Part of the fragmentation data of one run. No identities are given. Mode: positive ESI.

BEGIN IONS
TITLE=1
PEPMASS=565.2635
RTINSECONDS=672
89.980 29
111.074 27
147.110 27
157.099 27
159.111 42
165.089 30
166.054 32
170.078 34
175.046 27
182.993 29
184.999 28
195.162 27
200.103 29
231.184 27
249.177 41
256.042 27
262.134 27
265.184 31
269.160 40
287.174 27
294.071 29
313.213 27
315.119 35
326.192 28
353.295 29
365.280 28
388.736 28
407.454 39
411.348 39
468.724 29
506.249 77
527.128 27
537.221 36
537.246 40
545.387 40
565.264 999
END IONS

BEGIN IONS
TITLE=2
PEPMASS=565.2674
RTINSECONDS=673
128.102 30
147.114 29
150.095 27
154.039 30
157.094 27
186.111 32
200.040 27
200.066 27
215.053 31
221.039 28
224.141 28
227.103 28
259.190 34
267.161 27
275.963 27
293.200 31
313.002 30
320.288 29
330.146 30
335.254 27
355.203 43
359.099 30
390.269 32
405.269 28
411.345 40
412.352 33
418.212 27
458.299 35
462.103 44
506.253 108
530.436 30
544.370 29
547.270 28
551.363 31
563.315 37
565.264 999
END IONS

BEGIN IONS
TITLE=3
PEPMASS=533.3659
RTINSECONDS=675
95.086 93
139.046 88
147.081 92
164.007 110
183.049 87
187.140 94
191.108 89
219.149 101
227.100 87
238.012 89
258.087 98
265.191 104
267.154 194
268.104 96
281.164 133
282.118 98
285.165 307
285.252 105
303.174 547
309.198 119
311.212 91
313.248 94
336.237 93
337.240 104
343.214 105
359.241 93
392.077 92
446.318 89
453.706 93
474.707 88
483.185 88
493.328 142
515.359 160
516.358 127
531.347 785
533.363 999
END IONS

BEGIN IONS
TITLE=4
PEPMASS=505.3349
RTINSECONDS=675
95.084 130
105.069 122
121.102 115
121.968 135
123.024 112
123.079 127
124.071 114
133.102 130
154.081 123
163.131 130
176.005 109
203.108 109
207.172 188
228.165 112
241.122 112
247.158 193
253.101 110
253.134 576
253.199 179
255.151 156
273.175 156
274.173 145
279.148 211
281.031 118
281.163 818
283.180 474
321.228 153
331.016 178
339.242 112
362.218 114
369.229 137
459.268 115
502.336 186
503.321 247
503.354 275
505.333 999
END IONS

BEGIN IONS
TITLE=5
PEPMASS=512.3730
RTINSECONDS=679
89.940 48
109.099 66
119.086 70
119.114 54
120.085 43
135.116 74
137.173 52
139.106 67
142.022 999
144.023 50
147.113 84
147.142 48
149.131 90
151.075 44
157.096 45
161.128 110
162.134 70
165.121 43
173.125 49
175.137 69
205.190 76
215.175 60
241.194 48
245.186 70
254.096 46
263.261 45
289.356 50
291.222 67
305.230 54
307.265 49
315.221 44
339.213 44
341.139 46
343.213 50
370.132 50
401.095 46
END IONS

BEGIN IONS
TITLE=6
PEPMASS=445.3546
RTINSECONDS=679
107.080 36
135.109 35
136.070 43
137.092 98
149.091 66
149.129 44
165.049 71
165.086 999
166.089 135
177.085 41
189.085 40
191.099 48
203.101 204
204.108 36
205.115 45
217.116 41
231.126 38
427.341 35
END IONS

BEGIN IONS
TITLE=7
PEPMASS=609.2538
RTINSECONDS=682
109.096 49
139.081 55
179.137 49
243.217 48
245.214 49
247.194 48
253.199 51
279.220 55
307.215 79
309.206 79
321.226 154
322.235 58
329.238 82
343.408 51
357.222 82
369.054 48
375.278 48
435.207 59
475.202 58
484.249 53
521.241 124
522.236 57
549.236 255
550.221 72
551.324 55
552.205 53
554.251 48
564.251 52
579.230 50
580.231 51
581.259 107
582.255 82
589.382 73
591.280 61
607.244 124
609.254 999
END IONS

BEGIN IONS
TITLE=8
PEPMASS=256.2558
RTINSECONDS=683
88.085 108
116.103 113
123.072 104
128.981 83
130.123 77
133.045 122
135.063 71
136.102 77
139.110 75
142.976 104
147.106 75
156.889 83
158.014 82
161.093 110
169.003 69
169.055 77
172.163 85
177.146 82
181.099 88
183.108 75
183.127 85
185.096 82
187.185 75
198.108 78
201.096 80
206.060 72
207.863 82
215.023 78
215.224 77
225.877 116
226.113 93
229.075 102
233.884 85
239.080 80
239.255 72
256.256 999
END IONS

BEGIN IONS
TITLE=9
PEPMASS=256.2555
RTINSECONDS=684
52.979 58
75.924 80
89.073 54
97.103 122
98.094 56
102.087 120
102.971 53
109.084 57
110.089 58
116.102 59
130.121 112
135.116 64
136.125 61
139.105 58
141.061 62
144.131 53
147.984 56
154.939 51
154.998 58
156.084 62
157.100 65
170.142 51
172.082 75
177.074 78
178.160 50
183.113 52
186.183 58
189.016 54
200.198 65
202.002 50
202.858 56
214.009 54
234.766 60
239.117 54
240.086 60
256.254 999
END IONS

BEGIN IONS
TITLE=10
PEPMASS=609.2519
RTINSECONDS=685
77.922 70
135.110 108
149.111 89
180.099 111
209.152 85
223.157 77
271.100 69
279.188 115
279.225 150
294.074 71
294.210 71
301.139 71
312.098 95
312.168 72
321.231 126
322.238 123
323.245 160
329.275 78
337.213 72
338.267 82
384.252 74
444.165 89
485.337 88
489.215 76
500.180 74
521.236 78
529.712 93
549.231 167
554.367 72
579.237 76
581.255 147
582.257 82
589.418 86
594.377 74
607.240 246
609.257 999
END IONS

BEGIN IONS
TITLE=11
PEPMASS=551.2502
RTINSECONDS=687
107.077 39
122.100 34
133.101 37
135.111 53
135.888 31
145.096 35
146.973 35
166.086 31
173.124 33
207.173 48
299.158 40
325.406 35
369.195 51
409.230 33
422.245 42
423.245 36
424.225 39
452.733 31
462.225 34
463.196 46
463.207 59
478.218 104
479.225 59
479.240 46
481.238 36
508.261 51
509.244 84
509.770 34
510.250 36
522.209 58
523.253 73
524.257 45
533.250 50
535.251 71
549.351 32
551.249 999
END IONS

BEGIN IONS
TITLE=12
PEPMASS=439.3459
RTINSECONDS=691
95.084 96
105.068 166
107.082 143
109.098 212
119.083 129
121.099 194
123.113 115
133.098 236
135.114 178
136.117 72
140.064 64
145.097 117
147.113 282
149.129 426
150.134 62
159.112 75
161.132 132
163.145 124
175.144 178
177.159 99
187.145 227
189.157 749
190.160 104
191.175 423
192.177 111
201.158 406
203.174 999
204.178 238
205.187 182
207.159 62
215.175 180
217.189 100
219.174 68
229.190 64
231.205 77
249.177 107
END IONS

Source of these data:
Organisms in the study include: Homo sapiens, Rattus norvegicus
Acquired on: maXis
Preparation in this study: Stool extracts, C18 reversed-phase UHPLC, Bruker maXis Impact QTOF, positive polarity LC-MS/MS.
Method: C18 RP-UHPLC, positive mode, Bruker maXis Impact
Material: stool
Dataset: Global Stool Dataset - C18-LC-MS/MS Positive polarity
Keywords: Stool
Repository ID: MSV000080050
